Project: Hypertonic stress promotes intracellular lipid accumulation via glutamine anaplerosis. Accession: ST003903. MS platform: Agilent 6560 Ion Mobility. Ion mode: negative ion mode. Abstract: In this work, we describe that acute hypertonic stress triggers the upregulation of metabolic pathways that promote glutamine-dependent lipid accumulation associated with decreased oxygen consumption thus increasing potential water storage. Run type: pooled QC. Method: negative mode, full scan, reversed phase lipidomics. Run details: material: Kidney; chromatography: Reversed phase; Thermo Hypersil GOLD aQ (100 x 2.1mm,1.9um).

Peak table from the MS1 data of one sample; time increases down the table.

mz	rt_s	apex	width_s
821.0482	1094	1.3e4	446
521.0221	1094	1.3e4	448
823.0474	1094	1.3e4	451
949.0589	1094	1.1e4	443
979.0614	1094	1.1e4	438
1480.0289	1094	7.9e3	13
527.0230	1095	1.7e4	444
831.0493	1095	1.3e4	451
955.0592	1095	1.1e4	447
1109.0713	1095	9.3e3	380
373.1848	1095	8.2e3	6
178.9937	1095	7.7e3	4
399.0138	1096	1.6e4	7
595.0270	1096	1.5e4	295
525.0236	1096	1.5e4	442
797.0465	1096	1.3e4	448
266.9979	1096	1.3e4	17
260.9957	1096	1.0e4	12
1423.9591	1096	9.7e3	19
385.0105	1097	1.6e4	337
981.0616	1097	1.1e4	434
212.9985	1097	1.0e4	16
1129.0737	1097	9.5e3	375
1133.0718	1097	9.0e3	386
1123.0725	1097	8.6e3	380
299.1493	1097	8.3e3	17
705.0388	1098	1.4e4	447
733.0407	1098	1.4e4	446
815.0483	1098	1.3e4	447
881.0533	1098	1.2e4	453
909.0563	1098	1.1e4	446
1117.0711	1098	8.9e3	384
847.0504	1099	1.4e4	383
327.0006	1099	1.2e4	5
261.0005	1099	1.1e4	10
999.0624	1099	1.0e4	433
1037.0660	1099	9.9e3	395
1101.0703	1099	9.4e3	383
369.0067	1100	1.7e4	14
725.0398	1100	1.4e4	447
717.7461	1100	9.6e3	23
483.0179	1101	1.7e4	445
565.0258	1101	1.5e4	449
623.0321	1101	1.5e4	448
747.0421	1101	1.5e4	449
679.0358	1101	1.4e4	445
605.0299	1101	1.3e4	449
853.0513	1101	1.3e4	453
883.0532	1101	1.2e4	450
238.9949	1101	7.7e3	15
459.2274	1101	7.6e3	19
531.0207	1102	1.5e4	317
349.0076	1102	1.5e4	17
833.0494	1102	1.3e4	396
951.0583	1102	1.1e4	445
1167.0777	1102	8.8e3	59
359.0023	1103	1.8e4	445
267.0056	1103	1.2e4	18
959.0594	1103	1.1e4	439
1017.0619	1103	1.0e4	395
1137.0740	1103	8.5e3	328
489.2713	1103	7.8e3	13
236.9967	1104	1.9e4	447
337.0071	1104	1.4e4	16
685.0380	1104	1.3e4	450
231.0032	1104	1.3e4	81
903.0551	1104	1.2e4	453
893.0545	1104	1.2e4	440
266.9877	1104	1.1e4	18
304.9969	1105	1.4e4	20
871.0524	1105	1.3e4	452
857.0509	1105	1.2e4	429
1029.0631	1105	1.0e4	438
222.9987	1105	9.9e3	29
1105.0696	1105	9.1e3	387
841.0493	1106	1.3e4	448
965.0599	1106	1.2e4	442
387.2015	1106	7.9e3	5
1189.0812	1106	7.7e3	32
583.0282	1107	1.6e4	448
1375.9610	1107	1.3e4	31
913.0568	1107	1.2e4	444
381.0064	1108	1.7e4	110
254.9934	1108	1.7e4	14
767.0451	1108	1.4e4	448
1094.9287	1108	1.3e4	276
919.0558	1108	1.2e4	449
257.1384	1108	7.9e3	28
339.0066	1109	2.0e4	444
274.9984	1109	1.5e4	449
781.0445	1109	1.2e4	434
997.0625	1109	1.1e4	440
166.9936	1109	9.0e3	90
437.0172	1110	1.8e4	445
331.0023	1110	1.8e4	297
707.0390	1110	1.4e4	448
1003.0615	1110	1.0e4	444
265.0093	1110	9.6e3	13
659.0340	1111	1.5e4	444
244.9947	1111	1.4e4	10
631.0291	1111	1.4e4	312
761.0433	1111	1.3e4	451
218.9878	1111	1.2e4	103
271.0008	1111	1.1e4	19
219.0034	1111	1.1e4	58
579.0272	1112	1.7e4	448
533.0234	1112	1.5e4	445
663.0334	1112	1.4e4	447
233.0038	1112	9.6e3	58
336.9996	1113	1.6e4	24
687.0371	1113	1.4e4	447
337.0273	1113	1.2e4	24
220.9846	1113	1.2e4	294
271.0049	1113	1.1e4	22
1187.0811	1113	8.3e3	49
1185.0818	1113	7.8e3	34
433.0135	1114	1.9e4	286
637.0323	1114	1.5e4	448
292.9961	1114	1.1e4	13
1019.0632	1114	9.8e3	392
261.0005	1114	9.8e3	6
1107.0703	1114	8.8e3	370
481.0159	1115	1.6e4	351
675.0364	1115	1.5e4	446
266.9984	1115	1.2e4	12
279.0012	1115	1.1e4	42
215.1282	1115	8.6e3	25
1443.0222	1115	8.4e3	18
397.0121	1116	1.6e4	445
615.0304	1116	1.4e4	447
719.0400	1116	1.4e4	407
212.9969	1116	1.1e4	39
649.0328	1117	1.3e4	448
251.0026	1117	1.2e4	30
369.0334	1117	1.2e4	76
927.9476	1117	9.4e3	22
373.1860	1117	7.6e3	9
773.0437	1118	1.3e4	450
264.9912	1118	1.3e4	17
1442.0128	1118	9.1e3	20
317.0028	1119	1.6e4	396
204.9907	1120	1.7e4	67
295.0011	1120	1.4e4	103
915.0558	1120	1.2e4	444
260.9962	1120	9.9e3	21
202.9942	1120	8.0e3	17
745.0399	1121	1.3e4	447
937.0573	1121	1.1e4	437
210.9999	1121	1.0e4	100
234.9991	1121	1.0e4	96
1151.0748	1121	8.5e3	279
170.9880	1121	8.3e3	12
497.0210	1122	1.7e4	442
843.0505	1122	1.3e4	492
305.0200	1122	1.2e4	49
1033.0630	1122	9.9e3	391
127.0398	1122	7.8e3	19
1035.0652	1123	9.9e3	395
264.9961	1124	1.5e4	11
347.0067	1124	1.4e4	160
511.0227	1125	1.5e4	447
879.0535	1125	1.2e4	449
201.1128	1125	8.4e3	38
200.9993	1125	7.7e3	15
695.0346	1126	1.5e4	400
731.0395	1126	1.3e4	455
863.0528	1126	1.2e4	445
505.0180	1127	1.7e4	444
335.0051	1127	1.6e4	74
683.0363	1127	1.5e4	447
609.0303	1127	1.4e4	449
869.0521	1127	1.2e4	454
1155.0768	1127	8.6e3	200
643.0336	1128	1.6e4	447
557.0266	1128	1.5e4	445
241.0086	1128	1.4e4	13
304.9968	1128	1.4e4	25
729.0403	1128	1.4e4	451
207.0044	1128	9.2e3	61
313.2377	1128	7.9e3	14
226.9964	1129	1.8e4	450
265.0089	1129	1.0e4	11
297.0012	1130	1.4e4	322
605.0258	1130	1.3e4	6
745.7792	1130	8.6e3	13
154.9927	1130	7.7e3	6
563.0252	1131	1.5e4	446
337.0078	1131	1.3e4	7
369.0329	1131	1.1e4	10
489.0187	1132	1.4e4	447
279.0011	1132	1.2e4	51
198.9998	1132	9.2e3	102
1165.0756	1132	7.6e3	217
601.0290	1133	1.6e4	444
417.0127	1133	1.6e4	445
921.0562	1133	1.2e4	448
459.0170	1134	1.4e4	450
279.0033	1134	1.2e4	10
111.0450	1134	9.3e3	38
427.0144	1135	1.6e4	305
